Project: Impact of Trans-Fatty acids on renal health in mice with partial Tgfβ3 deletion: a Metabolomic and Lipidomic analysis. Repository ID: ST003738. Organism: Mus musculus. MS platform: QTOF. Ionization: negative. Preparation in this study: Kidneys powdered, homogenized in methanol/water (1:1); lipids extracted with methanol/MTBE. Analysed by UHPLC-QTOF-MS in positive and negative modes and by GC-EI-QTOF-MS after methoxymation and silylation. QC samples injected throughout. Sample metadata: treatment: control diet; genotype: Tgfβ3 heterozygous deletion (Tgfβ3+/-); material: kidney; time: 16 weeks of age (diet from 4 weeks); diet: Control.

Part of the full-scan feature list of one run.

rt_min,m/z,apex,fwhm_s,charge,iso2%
15.42,130.944,1.3e3,27,-,-
15.42,988.482,1.2e3,17,-,-
15.42,327.233,1.1e3,30,-,-
15.42,146.956,9.4e2,14,-,-
15.42,92.926,8.6e2,23,-,-
15.44,1030.703,3.2e3,11,1,24
15.44,935.462,2.6e3,12,-,-
15.44,796.529,1.9e3,52,-,-
15.44,994.500,1.9e3,11,1,-
15.44,984.697,1.3e3,10,-,-
15.44,968.102,8.6e2,71,-,-
15.44,1006.462,8.6e2,11,-,-
15.45,936.468,3.2e3,10,1,29
15.45,920.501,2.2e3,8,-,-
15.45,952.501,1.4e3,23,-,-
15.45,946.497,1.1e3,22,-,-
15.45,924.520,1.0e3,18,-,-
15.45,938.533,1.0e3,13,-,-
15.45,821.559,8.9e2,74,-,-
15.45,842.590,8.7e2,20,-,-
15.47,762.542,1.4e3,18,-,-
15.47,1004.456,1.3e3,11,-,-
15.47,1003.453,1.1e3,12,-,-
15.47,1062.484,9.8e2,6,1,-
15.47,299.937,9.6e2,28,-,-
15.47,989.490,9.3e2,11,-,-
15.47,218.985,8.7e2,29,-,-
15.49,998.557,1.5e3,12,1,-
15.49,890.465,1.0e3,15,1,-
15.49,828.515,8.9e2,15,-,-
15.50,921.492,1.4e3,10,1,-
15.50,888.469,1.3e3,16,-,-
15.50,827.624,1.3e3,11,-,-
15.50,1037.063,1.2e3,10,2,-
15.50,166.041,8.9e2,32,-,-
15.52,878.519,2.3e3,13,1,-
15.52,225.007,1.3e3,33,-,-
15.54,1014.057,2.0e3,10,2,-
15.54,887.473,1.4e3,21,-,-
15.54,474.287,9.1e2,42,-,-
15.55,876.514,1.7e3,20,-,-
15.57,880.520,2.2e3,21,-,-
15.57,948.507,1.5e3,29,-,-
15.57,966.487,9.6e2,40,-,-
15.57,1049.446,8.7e2,34,-,-
15.59,303.233,2.5e3,17,-,-
15.59,929.512,1.9e3,21,1,-
15.59,925.509,9.4e2,45,-,-
15.60,240.061,2.8e3,236,-,-
15.60,916.466,2.1e3,17,-,-
15.60,943.489,1.4e3,19,-,-
15.60,826.497,9.2e2,16,-,-
15.62,851.515,2.3e3,18,1,-
15.62,953.472,2.2e3,16,1,-
15.62,824.498,1.8e3,22,-,-
15.62,881.522,1.7e3,18,-,-
15.62,919.477,1.2e3,12,-,-
15.62,68.996,8.6e2,10,-,-
15.64,914.533,2.4e3,26,1,-
15.64,1038.487,1.5e3,44,-,-
15.64,972.510,1.0e3,8,-,-
15.64,850.499,9.3e2,29,-,-
15.65,964.484,3.0e3,27,-,-
15.65,1025.453,1.4e3,33,-,-
15.65,283.264,1.3e3,50,-,-
15.65,1534.086,1.2e3,12,1,59
15.65,901.519,1.2e3,15,-,-
15.65,902.440,1.0e3,17,1,-
15.67,988.692,2.0e3,14,1,29
15.67,313.078,2.0e3,238,-,-
15.67,1032.473,1.4e3,40,-,-
15.67,949.509,1.2e3,30,-,-
15.67,447.064,8.7e2,55,-,-
15.69,979.450,3.2e3,30,-,-
15.69,928.519,1.5e3,39,-,-
15.69,1024.933,1.1e3,65,-,-
15.69,944.492,9.3e2,18,-,-
15.69,1093.439,9.0e2,23,-,-
15.69,1036.992,8.8e2,99,-,-
15.70,874.516,1.1e3,15,-,-
15.70,806.987,8.7e2,320,-,-
15.72,965.485,1.9e3,29,-,-
15.72,241.058,1.5e3,208,-,-
15.72,1048.442,1.5e3,36,-,-
15.72,771.567,1.1e3,52,-,-
15.72,825.500,1.1e3,23,-,-
15.72,1026.456,1.1e3,28,-,-
15.72,892.482,9.7e2,32,-,-
15.74,74.991,1.2e3,130,-,-
15.74,982.458,1.2e3,35,-,-
15.75,798.538,1.3e3,42,1,-
15.75,751.474,1.1e3,13,-,-
15.77,865.599,1.7e3,36,-,-
15.77,777.473,1.3e3,16,-,-
15.77,806.426,1.1e3,16,-,-
15.77,882.551,9.8e2,10,-,-
15.79,761.576,1.9e3,13,-,-
15.79,809.608,1.6e3,64,-,-
15.80,1047.437,1.2e3,52,-,-
15.80,815.599,1.2e3,40,-,-
